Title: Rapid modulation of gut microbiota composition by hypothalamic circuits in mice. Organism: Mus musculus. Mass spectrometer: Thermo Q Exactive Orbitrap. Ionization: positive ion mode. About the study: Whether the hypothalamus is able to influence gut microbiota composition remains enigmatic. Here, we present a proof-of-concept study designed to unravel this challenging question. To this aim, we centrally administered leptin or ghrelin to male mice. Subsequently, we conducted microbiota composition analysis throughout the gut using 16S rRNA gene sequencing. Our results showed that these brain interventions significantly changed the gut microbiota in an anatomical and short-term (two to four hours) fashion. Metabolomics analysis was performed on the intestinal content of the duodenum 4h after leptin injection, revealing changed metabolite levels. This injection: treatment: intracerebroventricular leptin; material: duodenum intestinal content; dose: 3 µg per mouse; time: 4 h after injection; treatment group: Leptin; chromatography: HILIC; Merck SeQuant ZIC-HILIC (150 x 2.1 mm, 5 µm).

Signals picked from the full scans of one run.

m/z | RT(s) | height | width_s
146.154 | 313 | 8.3e5 | 13
446.326 | 313 | 7.6e5 | 13
414.321 | 313 | 6.3e5 | 13
442.389 | 313 | 5.3e5 | 16
685.358 | 313 | 4.9e5 | 16
83.080 | 313 | 2.5e5 | 36
434.203 | 313 | 1.8e5 | 23
190.107 | 313 | 1.8e5 | 13
440.373 | 313 | 1.7e5 | 20
243.170 | 313 | 1.7e5 | 13
300.326 | 313 | 6.7e4 | 16
168.123 | 313 | 4.8e4 | 62
130.159 | 316 | 1.4e6 | 26
286.310 | 316 | 8.8e5 | 13
84.057 | 316 | 7.0e5 | 78
185.107 | 316 | 3.8e5 | 13
60.081 | 316 | 3.5e5 | 39
147.095 | 316 | 2.7e5 | 16
106.084 | 316 | 2.0e5 | 13
150.128 | 316 | 1.7e5 | 19
438.320 | 316 | 1.1e5 | 13
164.107 | 316 | 9.9e4 | 16
163.123 | 316 | 8.0e4 | 23
196.133 | 316 | 7.6e4 | 26
85.024 | 316 | 7.0e4 | 13
123.100 | 316 | 6.0e4 | 65
355.339 | 316 | 4.4e4 | 45
209.138 | 316 | 3.6e4 | 62
131.081 | 316 | 3.3e4 | 29
87.055 | 316 | 3.2e4 | 91
85.027 | 320 | 6.5e5 | 16
410.289 | 320 | 5.9e5 | 16
412.342 | 320 | 5.4e5 | 16
196.170 | 320 | 5.3e5 | 16
420.310 | 320 | 4.2e5 | 16
114.091 | 320 | 3.8e5 | 45
277.154 | 320 | 3.3e5 | 13
85.026 | 320 | 2.4e5 | 16
100.084 | 320 | 2.4e5 | 13
210.124 | 320 | 2.0e5 | 13
412.306 | 320 | 1.6e5 | 13
239.118 | 320 | 1.4e5 | 10
85.025 | 320 | 1.4e5 | 19
175.071 | 320 | 1.0e5 | 23
60.079 | 320 | 9.2e4 | 16
267.172 | 320 | 8.7e4 | 23
284.295 | 320 | 7.1e4 | 29
158.096 | 320 | 6.6e4 | 85
142.123 | 320 | 6.5e4 | 65
272.294 | 320 | 6.4e4 | 29
124.087 | 320 | 5.4e4 | 68
330.263 | 320 | 4.9e4 | 23
170.093 | 320 | 3.8e4 | 26
137.046 | 323 | 1.3e6 | 23
124.112 | 323 | 5.5e5 | 16
79.029 | 323 | 5.4e5 | 81
83.040 | 323 | 3.2e5 | 26
384.312 | 323 | 2.1e5 | 16
390.321 | 323 | 1.9e5 | 16
663.333 | 323 | 1.8e5 | 39
156.059 | 323 | 1.1e5 | 19
280.153 | 323 | 5.0e4 | 16
264.126 | 323 | 4.3e4 | 23
141.066 | 323 | 4.2e4 | 91
105.953 | 323 | 3.9e4 | 39
189.069 | 323 | 3.8e4 | 32
251.185 | 323 | 3.7e4 | 62
100.076 | 326 | 1.1e6 | 36
392.279 | 326 | 3.7e5 | 13
533.341 | 326 | 1.9e5 | 29
266.175 | 326 | 1.6e5 | 19
130.109 | 326 | 1.2e5 | 97
866.625 | 326 | 5.1e4 | 19
148.112 | 326 | 3.7e4 | 16
180.102 | 329 | 9.2e5 | 16
200.164 | 329 | 8.7e5 | 26
470.347 | 329 | 4.5e5 | 16
240.196 | 329 | 3.8e5 | 13
170.117 | 329 | 3.7e5 | 39
470.260 | 329 | 1.3e5 | 19
570.324 | 329 | 8.2e4 | 16
358.270 | 329 | 7.6e4 | 19
125.107 | 329 | 6.2e4 | 29
195.149 | 329 | 4.6e4 | 16
533.358 | 332 | 1.6e5 | 29
159.124 | 332 | 8.6e4 | 85
384.274 | 332 | 8.5e4 | 19
235.144 | 332 | 5.8e4 | 13
178.123 | 332 | 5.8e4 | 62
430.316 | 332 | 5.7e4 | 13
245.186 | 336 | 5.8e5 | 13
154.123 | 336 | 3.5e5 | 13
472.277 | 336 | 3.1e5 | 16
358.295 | 336 | 2.8e5 | 16
356.279 | 336 | 2.5e5 | 19
142.086 | 336 | 2.1e5 | 16
366.264 | 336 | 1.9e5 | 19
444.332 | 336 | 1.8e5 | 16
137.107 | 336 | 9.5e4 | 29
150.058 | 336 | 9.4e4 | 26
162.103 | 336 | 8.6e4 | 16
371.229 | 336 | 8.4e4 | 16
81.049 | 336 | 4.1e4 | 19
193.133 | 336 | 3.9e4 | 16
95.063 | 336 | 3.5e4 | 16
115.095 | 336 | 3.4e4 | 32
480.277 | 339 | 9.6e5 | 32
498.288 | 339 | 7.8e5 | 32
342.264 | 339 | 6.7e5 | 23
104.071 | 339 | 4.3e5 | 29
67.042 | 339 | 3.1e5 | 19
536.324 | 339 | 2.5e5 | 29
83.081 | 339 | 2.2e5 | 29
141.102 | 339 | 1.4e5 | 42
147.115 | 339 | 1.4e5 | 10
333.122 | 339 | 1.3e5 | 19
462.266 | 339 | 1.0e5 | 36
387.223 | 339 | 1.0e5 | 23
442.316 | 339 | 9.9e4 | 19
515.352 | 339 | 8.6e4 | 16
328.248 | 339 | 7.5e4 | 29
133.330 | 339 | 7.5e4 | 29
123.092 | 339 | 4.7e4 | 49
81.065 | 339 | 3.9e4 | 19
126.020 | 339 | 3.5e4 | 29
186.149 | 339 | 3.3e4 | 49
498.324 | 342 | 1.2e6 | 16
150.091 | 342 | 7.5e5 | 13
357.213 | 342 | 1.7e5 | 32
271.092 | 342 | 1.2e5 | 13
139.112 | 342 | 1.0e5 | 16
158.117 | 342 | 7.3e4 | 16
95.063 | 342 | 5.2e4 | 39
460.219 | 342 | 4.1e4 | 13
228.159 | 342 | 3.9e4 | 58
190.050 | 345 | 3.5e5 | 16
842.626 | 345 | 1.3e5 | 19
440.250 | 345 | 4.6e4 | 16
210.092 | 345 | 3.6e4 | 36
169.133 | 345 | 3.4e4 | 23
102.128 | 349 | 1.1e6 | 13
258.206 | 349 | 9.6e5 | 13
206.048 | 349 | 6.5e5 | 32
492.186 | 349 | 4.7e5 | 13
410.105 | 349 | 2.8e5 | 13
382.258 | 349 | 2.4e5 | 16
438.321 | 349 | 2.1e5 | 19
383.229 | 349 | 1.5e5 | 16
519.310 | 349 | 1.5e5 | 13
489.213 | 349 | 1.4e5 | 13
277.158 | 349 | 1.2e5 | 13
279.170 | 349 | 9.9e4 | 10
593.333 | 349 | 9.7e4 | 16
468.282 | 349 | 4.4e4 | 13
274.139 | 349 | 4.1e4 | 13
400.321 | 349 | 3.4e4 | 16
536.267 | 349 | 3.4e4 | 16
264.159 | 352 | 3.6e5 | 16
414.285 | 352 | 1.4e5 | 16
206.118 | 352 | 7.7e4 | 13
340.248 | 352 | 7.1e4 | 26
260.124 | 352 | 5.6e4 | 13
299.233 | 352 | 4.7e4 | 16
95.057 | 352 | 4.4e4 | 36
61.029 | 352 | 3.4e4 | 29
436.306 | 352 | 3.2e4 | 23
496.272 | 355 | 5.3e5 | 19
534.308 | 355 | 3.2e5 | 13
132.826 | 355 | 9.9e4 | 16
478.262 | 355 | 9.4e4 | 13
517.282 | 355 | 6.0e4 | 16
416.301 | 355 | 5.6e4 | 13
102.066 | 358 | 1.4e6 | 13
548.336 | 358 | 5.3e5 | 16
113.034 | 358 | 2.9e5 | 13
97.040 | 358 | 3.3e4 | 39
529.294 | 362 | 5.5e5 | 16
654.382 | 362 | 4.7e5 | 16
506.278 | 365 | 1.5e6 | 13
130.159 | 365 | 1.3e6 | 29
156.138 | 365 | 8.5e5 | 13
316.248 | 365 | 5.5e5 | 19
174.149 | 365 | 3.7e5 | 19
408.310 | 365 | 2.9e5 | 13
373.208 | 365 | 2.7e5 | 16
231.170 | 365 | 1.5e5 | 13
182.081 | 365 | 7.6e4 | 20
119.138 | 365 | 7.3e4 | 16
181.133 | 365 | 6.4e4 | 42
222.149 | 365 | 5.6e4 | 36
168.138 | 365 | 5.5e4 | 26
294.118 | 365 | 4.5e4 | 16
426.321 | 365 | 4.0e4 | 26
158.096 | 365 | 3.9e4 | 36
110.055 | 365 | 3.2e4 | 16
132.102 | 368 | 1.6e6 | 29
118.086 | 368 | 1.1e6 | 23
314.232 | 368 | 1.1e6 | 16
391.197 | 368 | 7.7e5 | 13
343.197 | 368 | 5.5e5 | 16
412.305 | 368 | 3.8e5 | 16
555.313 | 368 | 3.4e5 | 13
176.128 | 368 | 2.8e5 | 16
329.182 | 368 | 2.8e5 | 20
88.076 | 368 | 2.6e5 | 26
456.245 | 368 | 2.3e5 | 13
654.345 | 368 | 2.2e5 | 10
182.985 | 368 | 1.8e5 | 43
130.109 | 368 | 1.7e5 | 26
460.239 | 368 | 1.4e5 | 13
141.113 | 368 | 1.2e5 | 16
322.176 | 368 | 1.1e5 | 13
152.107 | 368 | 9.0e4 | 33
288.155 | 368 | 8.3e4 | 20
194.117 | 368 | 7.9e4 | 26
484.276 | 368 | 7.6e4 | 10
414.321 | 368 | 6.9e4 | 23
123.085 | 368 | 6.7e4 | 29
228.196 | 368 | 6.0e4 | 29
96.044 | 368 | 5.6e4 | 29
69.045 | 368 | 4.5e4 | 16
192.069 | 368 | 4.2e4 | 29
331.161 | 368 | 3.9e4 | 20
386.290 | 371 | 1.2e6 | 13
67.042 | 371 | 3.3e5 | 29
410.290 | 371 | 3.3e5 | 13
205.082 | 371 | 3.3e5 | 13
486.255 | 371 | 2.2e5 | 10
450.285 | 371 | 2.1e5 | 16
574.313 | 371 | 2.0e5 | 20
312.217 | 371 | 1.9e5 | 16
124.087 | 371 | 1.6e5 | 16
258.145 | 371 | 1.4e5 | 13
302.232 | 371 | 1.4e5 | 10
647.336 | 371 | 1.4e5 | 13
300.217 | 371 | 9.7e4 | 13
414.234 | 371 | 6.2e4 | 23
400.218 | 371 | 4.9e4 | 13
81.026 | 371 | 4.4e4 | 30
164.054 | 371 | 4.1e4 | 39
130.159 | 375 | 1.4e6 | 20
384.274 | 375 | 1.3e6 | 13
71.086 | 375 | 9.0e5 | 10
761.302 | 375 | 7.7e5 | 16
116.107 | 375 | 6.9e5 | 13
250.143 | 375 | 3.5e5 | 13
112.112 | 375 | 2.6e5 | 16
249.108 | 375 | 1.7e5 | 13
661.319 | 375 | 1.2e5 | 32
370.258 | 375 | 1.2e5 | 13
192.102 | 375 | 7.4e4 | 16
251.069 | 375 | 5.6e4 | 20
520.332 | 375 | 5.4e4 | 42
143.118 | 375 | 4.8e4 | 20
165.102 | 375 | 4.7e4 | 36
663.332 | 375 | 4.6e4 | 16
82.065 | 375 | 4.6e4 | 26
73.076 | 375 | 4.2e4 | 20
88.116 | 378 | 4.3e5 | 13
88.134 | 378 | 4.0e5 | 13
191.121 | 378 | 4.0e5 | 13
83.080 | 378 | 3.6e5 | 75
248.131 | 378 | 3.5e5 | 13
246.108 | 378 | 1.7e5 | 13
88.117 | 378 | 1.3e5 | 20
383.229 | 378 | 1.2e5 | 16
133.061 | 378 | 9.2e4 | 10
444.368 | 378 | 7.7e4 | 16
430.229 | 378 | 7.6e4 | 13
129.139 | 378 | 7.2e4 | 20
201.168 | 378 | 5.9e4 | 20
149.107 | 378 | 4.4e4 | 46
316.223 | 378 | 4.2e4 | 23
89.071 | 378 | 3.6e4 | 23
230.175 | 381 | 1.5e6 | 13
328.321 | 381 | 1.2e6 | 16
118.086 | 381 | 1.1e6 | 43
102.091 | 381 | 1.0e6 | 127
172.133 | 381 | 3.4e5 | 13
213.123 | 381 | 3.2e5 | 20
286.201 | 381 | 2.6e5 | 13
145.133 | 381 | 2.0e5 | 23
462.267 | 381 | 1.8e5 | 23
476.301 | 381 | 1.8e5 | 13
382.258 | 381 | 1.1e5 | 20
84.044 | 381 | 1.1e5 | 56
144.102 | 381 | 1.1e5 | 111
106.053 | 381 | 7.0e4 | 39
170.081 | 381 | 6.3e4 | 26
227.139 | 381 | 6.0e4 | 23
126.091 | 381 | 3.6e4 | 26
166.072 | 384 | 1.7e6 | 13
358.258 | 384 | 1.1e6 | 13
158.154 | 384 | 7.8e5 | 13
60.045 | 384 | 6.9e5 | 39
454.316 | 384 | 6.9e5 | 13
274.201 | 384 | 5.3e5 | 10
363.133 | 384 | 4.8e5 | 13
498.288 | 384 | 4.0e5 | 23
142.086 | 384 | 3.3e5 | 20
350.207 | 384 | 1.4e5 | 13
209.138 | 384 | 3.3e4 | 23
224.095 | 388 | 1.3e6 | 13
428.300 | 388 | 1.0e6 | 13
218.113 | 388 | 9.8e5 | 13
282.279 | 388 | 7.1e5 | 13
142.123 | 388 | 5.1e5 | 13
774.542 | 388 | 4.8e5 | 13
200.164 | 388 | 3.9e5 | 23
201.087 | 388 | 3.3e5 | 13
330.238 | 388 | 2.7e5 | 10
216.102 | 388 | 2.6e5 | 13
471.354 | 388 | 2.4e5 | 13
298.274 | 388 | 2.4e5 | 13
442.352 | 388 | 1.9e5 | 13
166.053 | 388 | 1.8e5 | 10
804.589 | 388 | 1.8e5 | 16
511.287 | 388 | 1.5e5 | 13
61.029 | 388 | 8.2e4 | 33
208.133 | 388 | 6.3e4 | 23
125.107 | 388 | 5.4e4 | 23
340.222 | 388 | 4.7e4 | 13
359.192 | 391 | 7.0e5 | 13
157.142 | 391 | 5.6e5 | 10
402.285 | 391 | 4.7e5 | 13
780.589 | 391 | 4.3e5 | 17
426.284 | 391 | 1.6e5 | 10
180.102 | 391 | 1.3e5 | 17
398.290 | 391 | 1.3e5 | 17
280.263 | 391 | 6.0e4 | 49
264.171 | 391 | 3.6e4 | 13
766.537 | 394 | 1.6e6 | 13
790.537 | 394 | 5.8e5 | 13
164.074 | 394 | 2.2e5 | 17
806.604 | 394 | 1.0e5 | 23
876.559 | 394 | 8.4e4 | 26
764.522 | 398 | 1.8e6 | 13
782.568 | 398 | 9.3e4 | 17
61.041 | 398 | 6.1e4 | 26
217.154 | 401 | 6.1e5 | 13
754.571 | 401 | 5.5e5 | 20
700.527 | 401 | 4.9e5 | 10
302.305 | 401 | 4.8e5 | 13
298.114 | 401 | 3.6e5 | 13
300.199 | 401 | 3.5e5 | 17
542.293 | 401 | 3.4e5 | 13
728.558 | 401 | 2.9e5 | 13
782.603 | 401 | 2.2e5 | 20
796.585 | 401 | 1.9e5 | 17
470.384 | 401 | 7.3e4 | 13
256.263 | 401 | 5.3e4 | 69
123.100 | 404 | 9.0e5 | 13
442.352 | 404 | 2.3e5 | 13
144.138 | 404 | 1.5e5 | 26
444.368 | 408 | 5.7e5 | 13
440.337 | 408 | 5.1e5 | 13
730.536 | 408 | 2.8e5 | 13
82.838 | 408 | 1.3e5 | 16
730.572 | 408 | 1.3e5 | 16
603.522 | 408 | 1.1e5 | 13
702.541 | 408 | 1.1e5 | 16
167.056 | 408 | 4.1e4 | 43
102.091 | 411 | 1.7e6 | 36
84.057 | 411 | 1.4e6 | 49
462.266 | 411 | 7.6e5 | 16
536.325 | 411 | 7.3e5 | 20
133.330 | 411 | 2.0e5 | 16
101.071 | 411 | 1.5e5 | 101
852.559 | 411 | 1.4e5 | 20
133.580 | 411 | 6.7e4 | 16
226.658 | 411 | 5.4e4 | 20
758.604 | 411 | 4.9e4 | 36
87.055 | 411 | 4.1e4 | 43
282.119 | 411 | 3.9e4 | 23
480.277 | 414 | 1.2e6 | 16
772.584 | 414 | 6.8e5 | 16
533.359 | 414 | 3.5e5 | 16
384.274 | 414 | 3.3e5 | 13
355.284 | 414 | 6.5e4 | 45
387.291 | 414 | 5.3e4 | 26
443.323 | 417 | 1.3e6 | 23
531.310 | 417 | 8.9e5 | 13
392.254 | 417 | 7.9e5 | 10
216.159 | 417 | 5.5e5 | 13
316.212 | 417 | 5.4e5 | 10
388.305 | 417 | 4.4e5 | 13
244.129 | 417 | 1.8e5 | 13
880.590 | 417 | 1.6e5 | 26
158.117 | 417 | 1.2e5 | 13
179.118 | 417 | 5.7e4 | 23
153.041 | 417 | 3.9e4 | 49
294.227 | 417 | 3.4e4 | 16
358.258 | 421 | 4.4e5 | 13
244.154 | 421 | 3.5e5 | 13
501.266 | 421 | 3.0e5 | 10
206.085 | 421 | 2.9e5 | 19
280.154 | 421 | 2.1e5 | 10
99.092 | 421 | 1.3e5 | 13
219.113 | 424 | 1.2e6 | 13
547.304 | 424 | 8.8e5 | 13
